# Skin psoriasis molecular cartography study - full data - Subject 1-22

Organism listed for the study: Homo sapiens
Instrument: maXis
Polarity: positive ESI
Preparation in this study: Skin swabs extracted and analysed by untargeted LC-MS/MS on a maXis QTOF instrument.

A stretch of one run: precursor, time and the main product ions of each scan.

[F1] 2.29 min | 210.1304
1. 87.042   437
2. 97.990   437
3. 106.034   459
4. 127.076   422
5. 133.086   400
6. 144.052   629
7. 149.061   999
8. 150.067   511
9. 153.094   437
10. 155.973   422
11. 167.066   370
12. 177.062   370
13. 177.115   496
14. 181.039   525

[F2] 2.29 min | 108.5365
1. 77.998   806
2. 86.011   795
3. 87.003   999
4. 90.947   602

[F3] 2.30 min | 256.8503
1. 85.100   403
2. 102.089   434
3. 133.088   380
4. 143.092   465
5. 145.099   496
6. 163.150   619
7. 173.125   999
8. 193.143   472
9. 223.821   558
10. 232.054   503
11. 233.130   511
12. 239.154   527
13. 241.036   480
14. 256.850   658

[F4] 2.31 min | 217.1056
1. 89.061   422
2. 123.074   148
3. 125.100   349
4. 127.110   268
5. 155.071   309
6. 156.098   268
7. 158.151   235
8. 173.077   188
9. 183.099   322
10. 193.945   422
11. 199.053   215
12. 217.105   999

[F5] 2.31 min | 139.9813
1. 84.959   349
2. 85.959   301
3. 98.951   199
4. 102.970   343
5. 111.078   319
6. 120.981   271
7. 121.108   138
8. 139.981   999

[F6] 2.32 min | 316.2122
1. 102.092   413
2. 123.116   181
3. 133.050   166
4. 149.063   347
5. 150.062   147
6. 159.015   214
7. 179.108   177
8. 187.015   214
9. 193.135   243
10. 202.108   262
11. 233.072   229
12. 306.134   232
13. 311.107   229
14. 316.211   999

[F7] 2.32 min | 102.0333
1. 79.018   365
2. 88.019   284
3. 97.029   321
4. 97.527   386
5. 99.529   999

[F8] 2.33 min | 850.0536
1. 210.952   250
2. 245.940   231
3. 298.915   335
4. 299.929   268
5. 471.961   323
6. 608.889   238
7. 630.869   256
8. 655.985   311
9. 675.956   250
10. 675.990   250
11. 738.660   323
12. 807.989   999
13. 809.016   280
14. 850.052   634

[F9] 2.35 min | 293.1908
1. 99.048   85
2. 102.096   61
3. 103.095   56
4. 123.116   70
5. 132.068   96
6. 140.076   62
7. 141.092   85
8. 145.049   54
9. 193.136   334
10. 202.109   160
11. 203.110   58
12. 251.127   70
13. 284.187   56
14. 293.192   999

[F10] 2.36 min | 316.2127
1. 102.090   429
2. 142.862   148
3. 149.060   999
4. 150.062   274
5. 193.132   163
6. 211.235   244
7. 236.952   318
8. 270.937   229
9. 299.093   281

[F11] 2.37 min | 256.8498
1. 96.897   259
2. 102.090   581
3. 118.093   239
4. 123.119   313
5. 135.936   234
6. 163.074   239
7. 173.127   273
8. 189.122   263
9. 193.135   283
10. 202.106   497
11. 227.144   268
12. 239.019   283
13. 239.150   259
14. 256.851   999

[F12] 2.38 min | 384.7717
1. 95.084   314
2. 102.090   401
3. 115.111   265
4. 123.116   284
5. 202.106   265
6. 211.068   345
7. 219.179   506
8. 249.046   284
9. 260.962   389
10. 271.078   426
11. 283.022   395
12. 302.199   284
13. 340.271   278
14. 384.769   999

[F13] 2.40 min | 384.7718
1. 102.094   388
2. 117.090   224
3. 123.121   274
4. 128.111   214
5. 173.077   315
6. 198.115   265
7. 287.960   255
8. 325.273   205
9. 331.244   265
10. 340.065   315
11. 347.040   283
12. 351.085   233
13. 358.228   342
14. 384.768   999

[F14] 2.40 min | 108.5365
1. 87.005   528
2. 89.508   528
3. 96.219   130
4. 97.517   918
5. 98.511   999

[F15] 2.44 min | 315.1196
1. 97.099   306
2. 141.125   275
3. 149.059   999
4. 150.060   319
5. 151.182   175
6. 181.077   400
7. 195.032   337
8. 209.137   306
9. 242.898   275
10. 275.096   287
11. 281.256   319
12. 289.047   425
13. 299.159   319
14. 299.255   269

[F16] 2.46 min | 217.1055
1. 112.050   611
2. 149.133   850
3. 153.937   731
4. 155.071   999
5. 171.137   910
6. 173.080   954
7. 181.085   954
8. 182.911   820
9. 198.003   671
10. 199.980   835
11. 217.102   641

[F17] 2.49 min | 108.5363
1. 87.004   338
2. 97.513   270
3. 98.512   999
4. 99.746   72

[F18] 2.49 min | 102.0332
1. 79.015   190
2. 88.023   999
3. 91.028   292
4. 97.026   216

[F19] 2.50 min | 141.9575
1. 88.026   999
2. 97.101   863
3. 111.040   726
4. 117.967   726
5. 125.096   878

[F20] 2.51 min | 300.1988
1. 143.095   235
2. 161.132   323
3. 169.091   231
4. 183.099   256
5. 194.768   285
6. 226.949   231
7. 245.145   290
8. 248.084   231
9. 250.162   285
10. 260.888   222
11. 263.183   252
12. 269.108   231
13. 283.170   248
14. 300.199   999

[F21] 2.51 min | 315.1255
1. 105.035   553
2. 112.016   503
3. 137.090   396
4. 149.059   999
5. 150.057   446
6. 153.092   380
7. 205.015   405
8. 221.046   248
9. 245.224   272
10. 251.014   289
11. 254.148   339
12. 263.088   570
13. 286.868   297
14. 313.218   446

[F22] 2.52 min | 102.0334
1. 79.016   999
2. 88.023   573
3. 97.031   557
4. 100.026   475

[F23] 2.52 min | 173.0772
1. 116.964   376
2. 142.983   330
3. 149.938   360
4. 155.108   300
5. 166.162   248
6. 173.080   999

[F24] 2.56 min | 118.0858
1. 100.026   141
2. 118.086   999

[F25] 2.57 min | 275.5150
1. 102.094   629
2. 123.116   448
3. 137.093   250
4. 145.051   336
5. 191.091   258
6. 202.112   999
7. 204.088   336
8. 207.053   439
9. 227.956   379
10. 233.081   456
11. 235.968   370
12. 245.155   551
13. 258.176   233
14. 260.173   233

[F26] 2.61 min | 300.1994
1. 102.091   247
2. 123.119   227
3. 124.119   145
4. 127.042   185
5. 193.138   542
6. 193.160   147
7. 198.070   160
8. 203.109   175
9. 216.121   270
10. 228.130   147
11. 239.135   152
12. 242.139   150
13. 290.181   162
14. 300.198   999

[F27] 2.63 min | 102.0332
1. 79.018   999
2. 85.027   666
3. 88.023   948
4. 97.029   565
5. 100.030   413

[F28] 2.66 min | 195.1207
1. 83.086   603
2. 131.041   465
3. 195.123   999

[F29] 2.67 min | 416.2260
1. 108.087   234
2. 123.116   221
3. 133.047   264
4. 145.052   307
5. 160.054   251
6. 162.077   277
7. 164.843   272
8. 173.934   285
9. 199.216   199
10. 202.107   614
11. 228.130   182
12. 231.963   277
13. 414.294   311
14. 416.231   999

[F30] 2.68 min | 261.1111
1. 85.062   888
2. 113.022   472
3. 122.095   763
4. 165.090   500
5. 177.979   735
6. 179.182   735
7. 181.103   583
8. 191.030   999
9. 207.107   416
10. 224.899   708
11. 225.156   860
12. 243.167   666
13. 244.064   763
14. 261.108   750

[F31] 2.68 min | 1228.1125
1. 190.890   174
2. 238.082   428
3. 307.108   999
4. 307.168   150
5. 308.112   217
6. 321.255   170
7. 337.099   160
8. 647.812   147
9. 743.791   224
10. 776.454   184
11. 922.001   618
12. 923.003   184
13. 924.030   170
14. 1014.421   164

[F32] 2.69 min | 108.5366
1. 87.002   316
2. 97.515   742
3. 98.512   999
4. 98.852   164

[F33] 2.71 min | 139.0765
1. 82.028   999
2. 84.965   725
3. 98.953   410
4. 102.966   370

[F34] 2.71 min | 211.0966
1. 105.033   999
2. 127.042   301
3. 129.060   468
4. 133.100   389
5. 144.064   389
6. 149.060   888
7. 150.067   396
8. 151.047   484
9. 167.948   404
10. 176.098   309
11. 182.095   452
12. 193.110   365
13. 194.103   389
14. 195.118   491

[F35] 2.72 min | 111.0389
1. 74.980   340
2. 87.005   451
3. 88.024   644
4. 96.008   999
5. 97.028   666
6. 99.012   577
7. 100.030   407
8. 100.131   81
9. 108.021   621
10. 109.032   377

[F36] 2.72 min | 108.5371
1. 86.507   594
2. 89.504   419
3. 97.517   432
4. 98.012   398
5. 98.513   999
6. 98.601   162
7. 98.791   169

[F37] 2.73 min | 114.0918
1. 99.537   190
2. 114.092   999

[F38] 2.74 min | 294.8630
1. 123.118   999
2. 143.097   473
3. 145.099   446
4. 156.103   473
5. 183.067   544
6. 202.110   999
7. 217.131   598
8. 223.822   606
9. 224.986   526
10. 232.178   571
11. 234.936   392
12. 245.152   518
13. 250.161   473
14. 294.863   437

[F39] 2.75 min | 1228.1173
1. 90.975   274
2. 238.079   252
3. 239.080   291
4. 307.112   999
5. 307.153   428
6. 308.116   412
7. 370.967   269
8. 516.945   258
9. 610.863   247
10. 652.314   313
11. 922.015   543
12. 922.933   280
13. 923.004   329
14. 1071.615   252

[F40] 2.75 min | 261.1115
1. 85.902   883
2. 113.058   410
3. 133.082   437
4. 175.956   375
5. 179.108   473
6. 240.028   339
7. 243.167   384
8. 261.109   999

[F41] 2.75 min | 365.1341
1. 169.042   289
2. 193.135   402
3. 220.057   295
4. 222.992   339
5. 230.850   258
6. 233.075   339
7. 236.169   427
8. 238.095   346
9. 283.977   402
10. 307.116   528
11. 329.933   364
12. 331.180   283
13. 363.178   264
14. 365.135   999

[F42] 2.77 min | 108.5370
1. 85.957   597
2. 87.004   505
3. 90.945   494
4. 96.007   999
5. 98.014   850

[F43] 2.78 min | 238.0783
1. 121.049   434
2. 169.058   739
3. 179.119   449
4. 219.082   941
5. 221.120   999
6. 238.081   739

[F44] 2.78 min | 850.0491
1. 222.986   550
2. 423.267   364
3. 471.957   364
4. 494.757   356
5. 563.977   457
6. 629.996   533
7. 634.054   390
8. 667.214   356
9. 675.998   406
10. 704.270   347
11. 804.614   339
12. 808.004   999
13. 810.008   322
14. 850.043   635

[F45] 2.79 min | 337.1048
1. 103.093   246
2. 166.040   209
3. 177.031   228
4. 241.033   186
5. 260.962   167
6. 277.810   205
7. 285.063   153
8. 299.238   84
9. 311.192   251
10. 337.109   999

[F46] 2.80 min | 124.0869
1. 79.022   296
2. 99.022   355
3. 109.032   503
4. 113.041   518
5. 124.089   999

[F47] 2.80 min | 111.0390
1. 87.005   845
2. 88.023   521
3. 99.013   999

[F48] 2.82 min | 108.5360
1. 87.330   154
2. 90.946   426
3. 97.515   962
4. 97.529   140
5. 98.511   999
6. 100.945   492
7. 102.072   191

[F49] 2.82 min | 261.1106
1. 125.032   437
2. 127.112   589
3. 135.077   187
4. 157.030   437
5. 200.132   437
6. 225.150   999
7. 243.968   401

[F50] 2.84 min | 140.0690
1. 79.055   270
2. 82.026   213
3. 84.961   179
4. 98.955   239
5. 102.968   220
6. 104.007   182
7. 115.974   251
8. 116.968   140
9. 120.979   194
10. 134.976   205
11. 140.070   999

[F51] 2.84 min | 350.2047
1. 115.077   295
2. 145.044   240
3. 162.090   308
4. 169.046   278
5. 202.097   177
6. 207.141   303
7. 220.071   451
8. 221.076   211
9. 238.085   531
10. 239.078   472
11. 251.947   282
12. 307.108   721
13. 308.115   999
14. 324.227   207

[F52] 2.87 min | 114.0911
1. 91.547   174
2. 114.091   999

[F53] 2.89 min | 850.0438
1. 217.074   403
2. 242.892   456
3. 319.935   421
4. 431.961   552
5. 451.949   999
6. 452.947   403
7. 499.944   403
8. 593.477   394
9. 623.883   377
10. 629.851   394
11. 639.506   596
12. 676.013   394
13. 703.859   438
14. 850.046   824

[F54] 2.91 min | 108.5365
1. 87.000   316
2. 96.005   294
3. 97.513   105
4. 98.509   999

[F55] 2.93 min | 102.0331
1. 79.017   592
2. 79.082   99
3. 87.972   223
4. 88.023   999
5. 97.029   218
6. 98.053   189

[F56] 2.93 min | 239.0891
1. 84.913   877
2. 105.030   787
3. 117.095   590
4. 125.029   938
5. 162.985   983
6. 163.079   938
7. 164.070   288
8. 168.054   817
9. 208.141   999
10. 222.969   681

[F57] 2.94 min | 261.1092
1. 124.122   373
2. 185.117   357
3. 207.138   135
4. 209.155   507
5. 245.139   404
6. 261.113   999

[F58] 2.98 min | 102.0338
1. 79.017   716
2. 84.957   477
3. 88.021   999
4. 97.026   619

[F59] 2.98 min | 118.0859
1. 81.889   157
2. 86.391   138
3. 100.953   160
4. 118.086   999

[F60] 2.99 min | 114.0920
1. 96.081   54
2. 114.092   999

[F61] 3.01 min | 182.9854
1. 93.071   461
2. 97.963   415
3. 113.965   346
4. 123.083   384
5. 124.084   446
6. 141.958   430
7. 141.979   584
8. 142.966   361
9. 152.051   553
10. 156.142   346
11. 159.968   999
12. 162.012   338
13. 163.948   515
14. 172.989   384

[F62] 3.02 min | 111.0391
1. 87.004   999
2. 96.011   487
3. 97.032   513
4. 98.006   495
5. 99.013   478
6. 100.032   669
7. 105.015   104
8. 105.036   269

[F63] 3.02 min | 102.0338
1. 88.023   999
2. 98.032   294
3. 102.032   493

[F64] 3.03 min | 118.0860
1. 99.046   78
2. 100.078   118
3. 100.611   51
4. 118.087   999

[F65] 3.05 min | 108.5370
1. 87.002   280
2. 92.837   170
3. 93.121   59
4. 93.232   29
5. 97.515   247
6. 98.511   999
7. 100.963   125
8. 106.528   236

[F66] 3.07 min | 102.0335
1. 79.019   359
2. 88.023   999
3. 97.013   442
4. 97.027   397
5. 99.938   128

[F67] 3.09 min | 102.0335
1. 79.018   601
2. 88.020   999
3. 97.029   982
4. 97.048   415

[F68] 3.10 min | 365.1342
1. 160.999   476
2. 194.954   404
3. 202.108   317
4. 235.174   317
5. 240.022   436
6. 263.118   460
7. 348.049   278
8. 365.136   999

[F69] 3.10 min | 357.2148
1. 123.118   463
2. 134.967   360
3. 159.070   360
4. 163.079   999
5. 213.167   536
6. 216.126   235
7. 233.971   44
8. 243.152   257
9. 247.095   323
10. 278.184   411
11. 291.187   529
12. 317.008   441
13. 317.051   382
14. 347.066   279

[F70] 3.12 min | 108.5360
1. 77.998   531
2. 90.947   749
3. 97.527   999

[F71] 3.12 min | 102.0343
1. 79.019   352
2. 88.021   276
3. 91.028   304
4. 91.874   124
5. 97.027   999

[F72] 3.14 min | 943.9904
1. 311.188   105
2. 418.983   131
3. 468.745   105
4. 531.281   120
5. 536.941   100
6. 563.826   105
7. 625.930   162
8. 708.052   94
9. 744.149   122
10. 808.633   142
11. 822.360   120
12. 846.715   102
13. 941.005   122
14. 943.997   999

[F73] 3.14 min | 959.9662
1. 223.096   349
2. 302.884   315
3. 349.188   280
4. 433.954   349
5. 519.285   280
6. 688.355   301
7. 741.007   308
8. 761.006   308
9. 801.976   390
10. 827.659   294
11. 951.051   370
12. 957.013   349
13. 958.016   294
14. 959.959   999

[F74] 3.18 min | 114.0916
1. 114.090   999

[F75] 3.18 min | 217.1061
1. 111.042   198
2. 113.960   101
3. 125.145   214
4. 159.037   210
5. 164.083   155
6. 165.095   152
7. 173.084   225
8. 191.143   148
9. 199.102   225
10. 201.100   140
11. 217.107   999

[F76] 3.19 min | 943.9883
1. 140.069   165
2. 331.176   128
3. 485.050   125
4. 513.763   137
5. 541.793   115
6. 599.088   140
7. 607.011   103
8. 612.273   156
9. 627.926   134
10. 726.832   131
11. 789.817   131
12. 796.732   140
13. 933.045   169
14. 943.994   999

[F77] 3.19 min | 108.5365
1. 87.003   336
2. 97.530   49
3. 98.514   999
4. 100.038   178
5. 106.518   455

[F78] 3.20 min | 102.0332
1. 79.017   603
2. 79.915   306
3. 88.022   999
4. 97.025   594

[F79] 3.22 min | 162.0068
1. 102.966   780
2. 105.036   657
3. 119.028   999
4. 125.987   903
5. 137.058   945
6. 143.995   479

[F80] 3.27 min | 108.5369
1. 96.009   200
2. 97.007   215
3. 97.395   168
4. 98.510   999
5. 98.605   25
6. 101.156   29

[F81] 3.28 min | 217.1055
1. 111.042   415
2. 133.927   440
3. 152.964   550
4. 173.078   347
5. 174.953   271
6. 176.980   305
7. 196.944   449
8. 199.095   517
9. 203.039   415
10. 217.103   999

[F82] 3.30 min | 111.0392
1. 74.973   432
2. 77.998   425
3. 79.020   626
4. 87.004   403
5. 88.029   604
6. 90.007   492
7. 93.071   552
8. 96.010   380
9. 97.027   500
10. 99.013   999
11. 102.036   500
12. 107.023   634

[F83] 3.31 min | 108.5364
1. 87.004   301
2. 95.014   351
3. 97.513   336
4. 98.010   70
5. 98.513   999
6. 98.781   100
7. 105.150   90

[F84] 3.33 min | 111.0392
1. 78.000   335
2. 79.015   330
3. 79.029   282
4. 83.088   152
5. 87.006   685
6. 88.021   654
7. 99.012   999
8. 100.033   366
9. 106.030   361
10. 111.038   209

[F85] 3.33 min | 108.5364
1. 87.003   477
2. 90.523   418
3. 97.513   410
4. 98.016   171
5. 98.511   999
6. 98.684   89
7. 106.004   201

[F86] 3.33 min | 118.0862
1. 88.562   75
2. 118.087   999

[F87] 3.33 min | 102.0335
1. 88.023   999
2. 96.091   237
3. 97.032   402
4. 100.032   518

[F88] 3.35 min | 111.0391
1. 79.020   999
2. 88.024   342
3. 96.026   158
4. 96.977   342
5. 97.028   868
6. 99.015   579
7. 100.002   263
8. 100.069   526
9. 102.032   855
10. 109.034   723

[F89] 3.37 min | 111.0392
1. 77.015   696
2. 87.010   715
3. 88.022   999
4. 90.005   725
5. 91.002   206
6. 91.983   137
7. 97.025   568
8. 99.015   627
9. 102.030   118
10. 106.036   509
11. 111.038   598

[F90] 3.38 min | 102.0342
1. 90.526   641
2. 91.520   541
3. 95.579   483
4. 97.030   999
5. 97.228   117
6. 99.532   682

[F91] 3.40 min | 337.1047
1. 123.123   83
2. 143.095   196
3. 181.090   161
4. 213.995   143
5. 219.217   214
6. 249.017   170
7. 253.134   110
8. 293.914   101
9. 294.985   89
10. 320.294   122
11. 329.196   113
12. 332.110   122
13. 335.177   122
14. 337.105   999
